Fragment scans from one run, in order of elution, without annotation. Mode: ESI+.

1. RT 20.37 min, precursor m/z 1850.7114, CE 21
Ion m/z;Relative
202.0780;100
1317.3320;35
1758.6671;28
668.6306;28
394.1270;28
232.2933;27
618.2745;27

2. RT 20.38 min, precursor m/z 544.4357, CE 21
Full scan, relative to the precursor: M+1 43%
Ion m/z;Relative
202.0777;100
227.0831;22
203.1714;20
318.2944;17
423.7647;17
161.0598;17
79.0272;16

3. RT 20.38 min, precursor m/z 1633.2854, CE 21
Ion m/z;Relative
202.0774;100
460.2372;21
198.1642;19
452.1443;19
252.2976;19
239.9578;18
422.5405;18
373.4641;17
442.6892;17
331.6663;17
192.3023;16
171.0715;16
239.6418;16

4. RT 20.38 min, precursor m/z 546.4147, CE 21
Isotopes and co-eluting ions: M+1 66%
Ion m/z;Relative
156.1385;100
185.0923;26
192.8651;25
220.0124;23
491.8038;22
441.9086;21
67.0273;21

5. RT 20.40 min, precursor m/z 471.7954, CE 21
Ion m/z;Relative
102.1279;100
163.2132;73
177.1347;65
257.1998;64
292.8589;62
292.9400;61
299.2842;59
179.1517;57
368.8235;56

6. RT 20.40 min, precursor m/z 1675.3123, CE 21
Ion m/z;Relative
1303.2152;100

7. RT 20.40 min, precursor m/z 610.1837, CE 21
Ion m/z;Relative
610.1837;100
355.0699;93
537.5348;22
74.0965;15
285.0097;13
323.0359;13
530.3217;12
103.8954;12
515.8707;12
98.8702;11
325.8409;11
326.8134;11
65.0294;11
153.9310;11
439.3920;10

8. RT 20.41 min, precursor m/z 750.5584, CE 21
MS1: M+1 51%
Ion m/z;Relative
88.1121;100
750.5584;58
607.3896;1

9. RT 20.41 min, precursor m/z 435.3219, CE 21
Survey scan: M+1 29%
Ion m/z;Relative
435.3264;100
56.9785;43
241.8893;35
60.9830;33
79.0032;31

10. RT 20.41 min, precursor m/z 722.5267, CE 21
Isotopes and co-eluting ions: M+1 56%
Ion m/z;Relative
722.5266;100
663.4526;35
607.3918;32
551.3286;24
495.2663;7
608.3954;4
112.9695;3
269.0078;3
457.6894;3
274.2505;3
88.0036;3
526.3251;2
309.9348;2

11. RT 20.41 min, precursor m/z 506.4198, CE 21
Ion m/z;Relative
219.8135;100
102.1279;94
156.9483;87
155.0128;82
68.8989;81
88.1122;81
72.9145;80

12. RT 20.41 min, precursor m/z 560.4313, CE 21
Ion m/z;Relative
170.1541;100
158.9642;45
518.4468;39
412.4481;37
353.1469;36
161.0029;35
59.9382;33
223.0087;33
74.0581;32

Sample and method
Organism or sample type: Homo sapiens; human cytomegalovirus
Instrument: Thermo Orbitrap Exploris 240
Treatment: HCMV infection with vehicle (water)
Material: cultured primary fibroblast cells
Method: positive mode, reversed phase C18
Time: 72 hours post infection
Strain: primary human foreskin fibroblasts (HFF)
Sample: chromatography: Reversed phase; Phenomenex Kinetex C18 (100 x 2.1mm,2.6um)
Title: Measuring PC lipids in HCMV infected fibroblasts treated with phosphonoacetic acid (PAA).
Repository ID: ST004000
